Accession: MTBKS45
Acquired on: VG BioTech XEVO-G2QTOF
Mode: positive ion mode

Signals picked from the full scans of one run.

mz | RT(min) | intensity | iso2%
210.063 | 1.95 | 1.7e3 | 11
132.102 | 1.95 | 4.7e4 | -
87.101 | 1.95 | 8.4e2 | -
215.140 | 1.97 | 3.1e3 | -
141.959 | 2.02 | 1.7e3 | -
180.089 | 2.02 | 2.7e3 | -
254.162 | 2.04 | 1.6e3 | -
146.061 | 2.09 | 2.5e3 | -
116.071 | 2.12 | 1.1e3 | -
210.076 | 2.20 | 9.2e2 | -
226.071 | 2.20 | 5.7e3 | -
209.045 | 2.20 | 2.4e3 | -
227.075 | 2.21 | 9.5e2 | -
180.066 | 2.21 | 1.6e3 | -
210.078 | 2.21 | 8.7e2 | -
110.020 | 2.22 | 8.9e2 | -
111.021 | 2.24 | 8.6e2 | -
247.130 | 2.28 | 1.8e3 | -
275.111 | 2.29 | 9.2e2 | -
103.055 | 2.33 | 2.9e3 | -
107.050 | 2.33 | 1.4e3 | -
166.086 | 2.33 | 1.2e5 | 1
120.081 | 2.33 | 9.5e4 | 1
131.050 | 2.33 | 7.2e3 | -
149.060 | 2.33 | 4.7e3 | -
190.088 | 2.34 | 1.1e3 | -
200.092 | 2.37 | 1.7e3 | -
240.051 | 2.39 | 1.6e4 | 2
162.056 | 2.42 | 1.0e3 | -
167.092 | 2.43 | 9.0e2 | -
317.087 | 2.44 | 8.7e2 | -
127.040 | 2.45 | 1.3e3 | -
231.052 | 2.45 | 1.2e3 | -
317.085 | 2.45 | 9.1e2 | -
220.119 | 2.47 | 2.5e3 | -
342.213 | 2.49 | 9.1e2 | -
319.137 | 2.49 | 9.5e2 | -
206.046 | 2.52 | 8.4e2 | -
229.156 | 2.53 | 1.6e3 | -
158.082 | 2.53 | 8.7e2 | -
229.156 | 2.69 | 1.3e3 | -
239.150 | 2.71 | 9.1e2 | -
110.021 | 2.73 | 9.8e2 | -
111.021 | 2.78 | 1.2e3 | -
146.061 | 2.81 | 7.6e3 | -
159.093 | 2.81 | 4.5e3 | -
237.088 | 2.81 | 1.5e3 | -
188.071 | 2.81 | 1.8e5 | -
205.098 | 2.81 | 4.7e4 | 2
132.082 | 2.81 | 2.0e3 | -
144.082 | 2.81 | 1.3e3 | -
130.066 | 2.82 | 9.4e2 | -
190.077 | 2.82 | 2.3e3 | -
277.167 | 2.83 | 1.3e3 | -
155.035 | 2.88 | 1.3e3 | -
110.021 | 3.00 | 1.2e3 | -
263.141 | 3.00 | 1.0e3 | -
207.067 | 3.03 | 9.3e2 | -
249.087 | 3.07 | 1.7e3 | -
130.967 | 3.12 | 1.5e3 | -
502.988 | 3.15 | 1.0e3 | -
207.060 | 3.15 | 2.1e4 | 6
130.066 | 3.15 | 8.3e3 | -
331.129 | 3.15 | 4.4e3 | -
369.112 | 3.15 | 4.3e3 | -
422.023 | 3.15 | 1.4e3 | -
131.070 | 3.16 | 9.1e2 | -
287.140 | 3.16 | 1.5e3 | -
147.045 | 3.19 | 8.3e2 | -
141.959 | 3.27 | 1.1e3 | -
225.076 | 3.36 | 1.6e3 | -
207.065 | 3.37 | 5.3e3 | -
141.959 | 3.39 | 1.2e3 | -
262.109 | 3.40 | 1.0e3 | -
469.158 | 3.40 | 1.8e3 | -
308.113 | 3.40 | 4.8e3 | 3
182.985 | 3.41 | 8.4e2 | -
207.138 | 3.42 | 1.3e3 | -
427.122 | 3.43 | 9.4e2 | -
207.066 | 3.46 | 2.9e3 | -
225.077 | 3.46 | 1.2e3 | -
207.138 | 3.54 | 7.4e3 | -
432.260 | 3.54 | 1.9e3 | -
189.128 | 3.54 | 1.1e3 | -
149.097 | 3.55 | 8.5e2 | -
399.122 | 3.57 | 2.0e3 | -
238.072 | 3.57 | 9.8e2 | -
160.076 | 3.58 | 5.0e3 | -
237.070 | 3.58 | 5.2e3 | -
177.079 | 3.58 | 8.5e2 | -
235.181 | 3.60 | 4.5e4 | 2
233.085 | 3.63 | 1.5e3 | -
191.144 | 3.64 | 1.7e3 | -
209.154 | 3.64 | 2.1e3 | -
303.135 | 3.67 | 7.9e3 | -
325.056 | 3.68 | 1.3e3 | -
345.149 | 3.69 | 8.3e2 | -
172.098 | 3.71 | 3.3e3 | -
218.103 | 3.71 | 9.1e2 | -
127.040 | 3.76 | 1.9e3 | -
